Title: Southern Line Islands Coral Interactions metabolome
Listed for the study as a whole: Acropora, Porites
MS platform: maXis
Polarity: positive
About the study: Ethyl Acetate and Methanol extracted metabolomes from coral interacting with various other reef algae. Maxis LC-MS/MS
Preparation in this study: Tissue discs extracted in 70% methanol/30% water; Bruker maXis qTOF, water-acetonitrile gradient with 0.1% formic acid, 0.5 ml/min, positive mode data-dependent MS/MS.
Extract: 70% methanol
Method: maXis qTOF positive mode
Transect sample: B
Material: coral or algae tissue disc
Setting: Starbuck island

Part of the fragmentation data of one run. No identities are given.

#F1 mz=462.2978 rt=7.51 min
strong (>30%): 181.0746 208.1291 248.1273 249.1301 249.1741 290.1424 293.3141 312.3325 375.2116 400.2457 402.2651 406.2062 419.2022 460.3047

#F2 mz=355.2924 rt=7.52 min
strong (>30%): 93.0678 97.0612 111.0793 128.8940 151.1587 163.0740 171.0508 178.0716 181.0854 182.1183 185.1143 187.0746 245.0973 323.9412

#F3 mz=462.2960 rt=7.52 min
strong (>30%): 171.1133 181.1197 202.1208 208.1332 266.1320 284.1795 294.3137 331.2322 347.2168 350.1721 365.2282 377.3196 379.1737 460.2996

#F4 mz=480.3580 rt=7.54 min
strong (>30%): 104.1060 184.0692 308.3298 326.3432
medium (5-30%): 105.1141 153.0915 251.0125 277.2173 291.6804 304.6881 309.3349 317.1780 459.3622 462.3340

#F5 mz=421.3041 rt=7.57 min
strong (>30%): 166.0820 168.1042 250.1446 403.2849 404.2918 405.2744 419.2767
medium (5-30%): 109.0997 163.0793 167.9210 173.0508 300.2438 337.0974 339.3449

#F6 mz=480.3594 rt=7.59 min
strong (>30%): 308.3317 309.3336
medium (5-30%): 98.9805 104.1043 123.0800 135.0047 142.0258 155.0169 158.1030 174.1572 198.0492 328.9685 430.8375 477.2860

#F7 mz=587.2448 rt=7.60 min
strong (>30%): 123.0815 253.1453 343.2420 361.1621 364.2177 401.0481 406.8524 484.2236 510.7889 523.5845 530.4152 532.3559 544.2460 585.4050

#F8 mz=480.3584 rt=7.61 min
strong (>30%): 308.3295
medium (5-30%): 104.1091 111.0834 138.0277 155.0086 175.1620 251.1384 309.3319 311.2964 317.1919 392.2404 406.3009 429.3638 480.3579

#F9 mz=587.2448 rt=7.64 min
strong (>30%): 137.0614 155.0051 263.1245 263.2541 361.2680 374.2176 389.3133 395.2341 402.7838 419.2377 434.8416 508.9822 527.2037 543.2281

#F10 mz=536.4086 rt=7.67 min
strong (>30%): 108.0853 115.0748 171.0142 173.0766 188.1185 204.0742 424.2683 474.3236 475.3282 536.4014
medium (5-30%): 191.1333 235.1413 265.1367 325.2103

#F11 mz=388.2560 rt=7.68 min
strong (>30%): 148.1099 167.1048 176.1065 194.1179 276.1184 276.1971
medium (5-30%): 105.0752 120.0837 135.1017 149.0921 191.0645 233.1107 245.7830 277.1226

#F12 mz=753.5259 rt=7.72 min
strong (>30%): 388.2455
medium (5-30%): 250.1760 348.1936 389.2515 390.2588 391.3463 400.1280 751.4979
weak (<5%): 276.1942 303.2168 388.1972 392.3221 402.8838 645.4737

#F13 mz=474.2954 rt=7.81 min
strong (>30%): 157.1334 185.1034 202.1207 202.1443 203.1258 207.1021 220.1327 238.1412 262.1476 285.1756 302.1356 312.1960 417.3083 471.0726

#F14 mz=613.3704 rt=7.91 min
strong (>30%): 104.1062 125.0767 125.0945 157.0983 175.1144 221.1377 225.1633 275.2056 291.2279 324.8585 327.1728 349.2634 359.2568 361.2638

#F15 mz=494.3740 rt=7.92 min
strong (>30%): 322.3444
medium (5-30%): 123.1176 137.0944 153.1004 193.0754 323.3492 340.3564 383.2695 420.3140 434.3187 461.1979 476.3406 491.3305 492.3503

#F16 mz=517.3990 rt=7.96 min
strong (>30%): 176.9915 192.8376 252.1233 275.1199 277.1752 284.2229 285.1968 331.1051 350.1681 458.3895 499.3799 515.2631 515.3635 517.4030

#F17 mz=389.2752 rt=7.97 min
strong (>30%): 113.0556 141.0488 148.9304 149.0225 152.9995 153.0856 163.0079 163.1477 179.1035 194.9634 311.1910 341.3566 343.1461 362.2067

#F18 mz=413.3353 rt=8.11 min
strong (>30%): 105.0671 107.0841 111.0394 113.0661 133.0967 153.0635 220.1711 240.1371 250.2151 253.1167 269.1249 282.1799 302.8943 399.2881

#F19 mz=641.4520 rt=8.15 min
strong (>30%): 117.0883 123.1167 139.1124 157.1061 186.1269 193.1444 206.1406 215.1469 285.1463 323.1961 348.6945 403.2499 639.4216 639.9375

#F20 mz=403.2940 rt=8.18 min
strong (>30%): 109.1121 155.0746 171.1378 178.8933 212.0900 220.1802 224.0720 230.9646 313.1642 361.2531 369.2082 372.2629 385.2760 401.3026

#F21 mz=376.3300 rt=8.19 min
strong (>30%): 139.1103 151.0512 193.0840 226.1025 232.0609 232.2004 243.1384 263.1252 263.1574 289.1874 317.1710 339.7335 359.1567 374.2338

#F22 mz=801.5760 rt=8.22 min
strong (>30%): 421.2552 422.2586
medium (5-30%): 171.0692 403.2803 404.3209 423.2716
weak (<5%): 227.1241 228.1271 283.1339 401.3035 421.1774 424.2656 464.2853 511.2212

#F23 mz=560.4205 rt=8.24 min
strong (>30%): 146.9913 281.2615 501.3340 502.3273 557.4240 560.4174
medium (5-30%): 147.0419 232.1639 249.1806 276.1975 376.3133 419.3195 435.3151 479.3032

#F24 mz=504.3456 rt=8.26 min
strong (>30%): 151.1490 163.0766 167.0528 182.9975 197.0836 237.1119 275.0839 290.1494 302.8738 335.2097 354.0039 446.3302 489.3092 502.3082

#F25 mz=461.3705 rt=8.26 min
strong (>30%): 105.1100 137.0545 173.1528 191.0730 197.0184 219.1064 219.1853 251.1259 285.0123 376.2882 381.1919 400.3710 450.1817 459.3463

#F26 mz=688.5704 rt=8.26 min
strong (>30%): 376.3165 377.3210
medium (5-30%): 93.8779 175.1279 335.2113 373.3020 375.2812 375.3391 385.2244 397.2429 458.9272 511.8333 607.4339 629.4210

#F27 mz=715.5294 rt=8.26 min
strong (>30%): 403.2779 403.3140 404.3220
medium (5-30%): 385.2930 388.2970 405.1682 405.2643 405.3485 406.1824 407.2661 473.2656 545.3431 551.8181 586.3942

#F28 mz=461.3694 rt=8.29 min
strong (>30%): 149.0178 153.0438 163.0740 225.7492 282.1532 336.1329 398.2746 402.3204 416.3614 423.2982 443.3509 444.3557 458.3300 459.3360

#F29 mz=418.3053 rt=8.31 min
strong (>30%): 120.0903 123.0837 153.0734 171.0627 181.0452 203.0974 219.1269 249.1082 255.1633 307.1491 319.2335 325.2144 348.2714 415.2738

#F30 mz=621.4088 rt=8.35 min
strong (>30%): 117.0693 223.1317 226.9595 323.1204 334.2679 454.2200 507.3411 529.3327 530.3487 563.3481 563.4086 564.3505 564.3876 619.3981

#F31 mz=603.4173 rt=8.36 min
strong (>30%): 137.1059 173.1294 233.1782 249.1495 257.1895 293.1667 319.2393 333.2898 409.2781 495.4199 521.3951 543.3786 601.3809 601.5040

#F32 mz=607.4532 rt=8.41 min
strong (>30%): 121.0980 123.1170 167.1044 171.1135 177.0904 216.1850 257.1912 311.0966 331.2204 399.2012 544.3810 604.8472 605.3735 605.4048

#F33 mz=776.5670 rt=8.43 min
strong (>30%): 184.0719
medium (5-30%): 117.1036 238.2256 268.9357 335.1777 341.0809 391.2381 391.2754 433.2204 548.7970 577.3297 599.8056 693.4716 773.5930

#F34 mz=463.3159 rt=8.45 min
strong (>30%): 161.0598 188.0556 232.9223 249.1864 252.1548 259.1461 351.1769 373.3367 389.2560 434.2768 439.3141 461.2487 461.3156 461.3598

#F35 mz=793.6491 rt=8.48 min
strong (>30%): 117.0953 175.1513 184.0772 195.1189 221.1747 222.1138 311.1417 385.0286 385.2161 391.3272 405.2357 409.2643 516.3227 699.4695

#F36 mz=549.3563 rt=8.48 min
strong (>30%): 276.1562 295.1951 322.1641 377.1882 378.1906 437.2153 489.3207 547.3914 547.4728
medium (5-30%): 147.1118 251.1666 279.1328 281.1476 438.2167

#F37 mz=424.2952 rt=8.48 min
strong (>30%): 111.0771 121.0627 127.1156 149.1065 176.1055 194.1130 204.0998 222.1148 251.0878 276.1740 295.1931 313.2110 331.2173 363.2724

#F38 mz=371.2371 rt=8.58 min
strong (>30%): 133.0943 134.0950 135.1120 151.1463 153.0930 184.1190 186.0876 191.1746 251.1351 269.2653 270.1053 320.7998 325.2390 371.2325

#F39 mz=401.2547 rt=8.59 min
strong (>30%): 109.0018 114.0927 123.1366 150.1033 153.1201 185.1250 211.0631 264.9682 277.1705 339.2195 345.1730 345.2063 347.1726 399.2986

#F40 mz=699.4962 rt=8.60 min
strong (>30%): 144.0763 157.1059 186.1202 205.0478 215.1407 244.1679 282.9259 375.2499 419.3027 430.9130 435.3105 498.2802 545.3657 630.3024

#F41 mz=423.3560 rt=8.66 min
strong (>30%): 90.9771 97.0651 105.0691 119.0913 124.9372 177.0929 189.1602 233.1322 263.1346 289.1229 309.1228 309.1616 321.2387 421.2401

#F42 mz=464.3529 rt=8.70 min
strong (>30%): 135.1156 137.0920 177.0901 191.1023 216.1904 219.0943 249.0797 249.1927 309.3152 385.3020 402.3162 403.2859 407.2276 461.3566

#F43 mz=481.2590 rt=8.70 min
strong (>30%): 111.1211 121.1065 127.1239 151.1483 179.0661 184.0744 207.1077 236.0707 237.1545 253.1324 285.9603 425.1961 425.2370 464.5504

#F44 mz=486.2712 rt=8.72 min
strong (>30%): 133.0668 133.1035 159.0327 219.1765 266.1126 313.1449 331.1537 347.1437 348.1471 349.1563 430.2674 447.2271 468.2256 483.5518

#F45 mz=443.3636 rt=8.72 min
strong (>30%): 123.1168 125.0901 230.0306 246.2264 247.0985 267.1499 285.8763 296.0438 330.2619 332.1890 387.2893 405.1317 441.3542 441.4320

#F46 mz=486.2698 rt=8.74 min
strong (>30%): 176.9924 185.0901 218.0678 255.2684 313.1456 331.1745 347.1436 348.1455 349.1542 349.6623 353.2406 358.1734 405.2244 411.3466

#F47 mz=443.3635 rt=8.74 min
strong (>30%): 107.0863 132.0884 149.0520 165.0550 166.1307 171.1369 234.1820 259.1146 333.2459 353.2405 361.3061 362.2412 389.3097 441.3575

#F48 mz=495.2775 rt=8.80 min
strong (>30%): 113.0575 121.0998 123.1188 137.0588 137.1054 164.9241 165.1645 195.1437 279.1549 297.1333 324.1877 455.1391 479.4980 493.3209

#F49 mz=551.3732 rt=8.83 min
strong (>30%): 549.3381
medium (5-30%): 109.0641 155.1114 185.0828 204.1167 225.0785 251.0982 295.1367 336.3295 432.2756 437.2090 439.2252 489.3112 549.2205

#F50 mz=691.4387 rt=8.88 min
strong (>30%): 108.0853 153.0521 191.1113 217.1192 277.1705 298.2155 306.2427 315.1710 329.1813 332.1454 338.2379 363.1086 509.4670 689.5120

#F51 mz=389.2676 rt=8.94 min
strong (>30%): 85.1156 141.0913 147.0708 149.0170 188.9795 193.0837 224.0985 273.1767 319.1587 343.2382 373.2248 374.1944 387.2382 387.2666

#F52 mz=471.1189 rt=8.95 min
strong (>30%): 116.0538 167.0681 172.1155
medium (5-30%): 137.1335 157.1109 159.0276 201.1590 288.0264 339.1499 359.1825 361.1554 423.2435 468.5098 469.3016

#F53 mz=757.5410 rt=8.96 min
strong (>30%): 185.0763 185.1196 186.1256 215.1438 244.1636 271.8975 288.1995 313.6852 404.8072 413.9483 447.3730 647.5023 755.4748 755.5507

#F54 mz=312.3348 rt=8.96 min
strong (>30%): 97.0474 101.0604 109.0600 109.1008 130.1204 147.1190 161.1325 177.1007 217.1485 237.1024 243.1287 250.1709 258.0772 268.2961

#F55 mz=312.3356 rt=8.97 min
strong (>30%): 88.0770 107.0882 109.0995 122.1030 144.1407 167.0346 173.1342 175.0328 189.0888 201.0856 205.0306 211.1053 232.8586 310.3102

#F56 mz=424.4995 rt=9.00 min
strong (>30%): 121.0650 125.0301 167.0641 177.1618 214.2622 240.9150 243.2903 247.2458 248.9292 348.0784 363.1848 367.1326 387.2113 419.4294

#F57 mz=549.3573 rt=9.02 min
strong (>30%): 129.0613 165.0580 377.1913 546.3698 547.3608 547.3956 547.4448
medium (5-30%): 179.1009 247.1050 281.1446 291.1571 316.1614 323.1501 546.4168

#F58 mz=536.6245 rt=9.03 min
strong (>30%): 119.0848 181.0881 191.1858 282.2838 315.2208 344.1978 347.0988 410.3043 447.3946 476.4576 495.2695 533.3295 534.4131 534.4660

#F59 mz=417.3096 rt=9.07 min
strong (>30%): 121.1021 192.1858 207.1391 211.1341 273.1656 279.1221 303.1435 305.2367 361.1729 363.2942 385.2646 415.1800 415.2820 415.3666

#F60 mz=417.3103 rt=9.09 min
strong (>30%): 333.1687 385.2716 386.2716
medium (5-30%): 132.1018 135.1201 150.1398 185.1275 243.9049 244.1754 293.1363 318.2948 333.2341 374.3017 415.2856

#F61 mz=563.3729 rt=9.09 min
strong (>30%): 179.0714 197.0804 198.0849 391.2094 451.2285 503.3319 560.3928
medium (5-30%): 226.9466 239.0877 392.2126 448.2651 452.2213 561.3961 561.4442

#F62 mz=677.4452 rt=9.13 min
strong (>30%): 221.1170 248.2072 252.1011 253.1387 269.1378 281.1387 343.1126 420.3506 467.8035 565.3000 605.4041 616.4332 617.3901 675.4769

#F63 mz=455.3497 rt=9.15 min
strong (>30%): 153.0550
medium (5-30%): 109.0643 109.0955 127.0752 144.0788 154.0627 155.1117 190.9808 204.1398 221.1114 238.1428 302.0569 329.2539 405.8616

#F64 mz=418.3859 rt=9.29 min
strong (>30%): 94.9668 98.9885 151.0732 151.1099 158.9602 164.9195 185.0252 236.2456 242.0689 285.1402 293.1236 295.2298 305.2375 313.1995

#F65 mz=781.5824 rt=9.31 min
strong (>30%): 391.2814 392.2864 413.2684 414.2688
medium (5-30%): 134.9888 184.0726 393.2810 415.2647 416.2811 417.3712 418.3758 669.4982 777.5741 778.5574

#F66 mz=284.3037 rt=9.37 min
strong (>30%): 95.1006 97.1027 98.0969 149.0908 266.2840
medium (5-30%): 111.0793 112.1117 113.0620 169.1741 198.1277 210.2157 212.1364 254.2772 267.2868

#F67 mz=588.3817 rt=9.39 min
strong (>30%): 133.0853 177.1659 195.1025 249.1044 251.1204 289.1298 359.2509 373.3182 450.3295 569.4946 585.4028 585.4538 586.3567 586.4619

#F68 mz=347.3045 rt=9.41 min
strong (>30%): 93.0696 95.0850 105.0675 107.0891 110.1018 119.0893 122.1030 123.0793 133.0966 135.1172 149.1296 176.0164 192.1087 215.1208

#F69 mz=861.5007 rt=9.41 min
strong (>30%): 130.1057 150.9776 157.1034 187.1399 225.1216 226.9516 356.1375 559.2874 560.2936 793.4822 794.5036 838.8630
medium (5-30%): 273.1888 303.1888

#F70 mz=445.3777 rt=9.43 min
strong (>30%): 121.0999 125.0610 138.0182 190.1000 237.1176 332.3846 341.1797 359.2200 360.3677 385.3096 399.0928 429.3055 431.8537 443.2999

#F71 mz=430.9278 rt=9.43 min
strong (>30%): 158.9626 226.9505 290.9053 361.2220 429.3319
medium (5-30%): 153.0904 154.8413 160.9736 179.1086 294.9294 305.1219 402.3479 404.2305 429.2774

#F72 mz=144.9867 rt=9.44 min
strong (>30%): 103.9539 104.0514 121.9651 131.9616
medium (5-30%): 98.1228 103.9824 105.9583 123.9628 132.9129 133.9567

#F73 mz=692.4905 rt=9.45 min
strong (>30%): 111.1148 123.0483 211.0561 226.9507 239.1294 328.2255 338.7138 341.2166 360.3201 455.9212 632.4513 633.4524 689.4980 690.4029

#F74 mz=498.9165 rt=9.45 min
strong (>30%): 226.9515
medium (5-30%): 108.0915 151.0704 155.1933 179.1406 187.1043 207.1019 227.9554 396.1442 495.5739 496.3395 496.8513 497.3434 497.3843

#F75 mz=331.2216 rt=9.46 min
strong (>30%): 121.0999 135.1156 166.1278 178.1643 179.1220 200.8824 229.1017 240.2633 241.2732 263.1570 268.2602 289.1462 315.1850 329.2064

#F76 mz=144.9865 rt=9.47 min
strong (>30%): 103.9569 121.9660 123.9639 130.0672 131.9574 132.0586
medium (5-30%): 64.9845 133.9039

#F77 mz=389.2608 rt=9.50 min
strong (>30%): 47.0234 125.1014 149.0253 159.1284 179.0691 196.1967 277.1412 290.1495 323.1253 329.1349 333.1985 333.2704 373.2254 387.3801

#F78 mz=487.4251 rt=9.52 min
strong (>30%): 216.9214 484.5352 485.3936
medium (5-30%): 97.1046 123.1176 153.0565 167.0969 249.1139 275.1604 319.1402 351.9069 431.2394 431.7975 456.3776

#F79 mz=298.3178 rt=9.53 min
strong (>30%): 46.0081 97.0869 98.0956 107.0865 128.1497 139.1105 142.9346 150.1379 163.1456 185.1202 213.1468 241.1349 272.1314 280.2999

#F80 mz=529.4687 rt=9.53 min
strong (>30%): 130.1741 139.1152 173.0798 270.1584 273.7524 279.1132 313.1999 352.3551 370.3706 372.9491 375.3282 526.3306 526.6599 527.4124

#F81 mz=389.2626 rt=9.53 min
strong (>30%): 123.0399 123.0784 139.0777 161.0853 188.9827 197.0985 199.1014 246.1053 257.9566 289.1405 309.0993 354.7502 373.2412 387.2243

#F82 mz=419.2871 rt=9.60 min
strong (>30%): 113.0597 158.9624 173.1028 178.1272 179.0528 193.0865 255.0837 261.1848 278.1389 293.1197 317.2025 320.1514 417.2974 417.3686

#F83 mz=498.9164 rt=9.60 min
strong (>30%): 158.9618 226.9503 496.3296 496.8345
medium (5-30%): 124.1214 151.1464 195.1357 249.1583 270.2754 308.9164 362.9272 377.1918 413.3250 497.3965

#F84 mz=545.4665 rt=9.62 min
strong (>30%): 125.1080 321.2601 527.4406 542.3870 543.4474
medium (5-30%): 139.0139 165.0906 234.1575 250.9555 264.1655 275.0079 322.2419 459.3619 483.4370

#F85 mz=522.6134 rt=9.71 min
strong (>30%): 125.0973 139.1083 147.1172 165.0912 251.1425 252.8739 279.1567 282.3147 407.2393 408.2762 459.2782 464.3181 487.3402 520.3999

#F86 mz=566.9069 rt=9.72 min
strong (>30%): 158.9630 226.9518 283.3122 520.5801 563.3767 564.3741
medium (5-30%): 120.0536 125.1084 227.9636 250.1908 445.7893 521.5938 522.5985 565.3668

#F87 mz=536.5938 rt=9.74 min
strong (>30%): 265.1408 282.3177 492.5475 493.5569 520.5729 533.4482 534.3448
medium (5-30%): 151.1517 178.0932 393.1486 460.4557 475.3644 492.2224 533.2966

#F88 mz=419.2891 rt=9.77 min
strong (>30%): 143.0583 173.0639 174.0655 193.0868 237.0999 289.2188 330.2158 343.2425 346.2209 354.2739 357.3562 359.2550 417.2439 417.2999

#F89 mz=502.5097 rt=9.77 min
strong (>30%): 107.0452 147.0807 153.0588 158.9693 184.8883 221.1125 231.1463 235.1347 281.0982 391.2740 403.2493 415.3718 441.3534 500.5242

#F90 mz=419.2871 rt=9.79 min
strong (>30%): 111.0124 122.0595 123.0840 150.1331 157.0765 166.0899 189.0922 289.1439 291.1509 293.1376 319.1880 401.2285 401.3151 417.2494

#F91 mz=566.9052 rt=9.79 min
strong (>30%): 226.9514 563.3749 564.3713
medium (5-30%): 137.1317 158.9644 195.1391 270.3221 282.3136 283.3132 499.4375 520.5843 521.5900 563.8862 565.3799
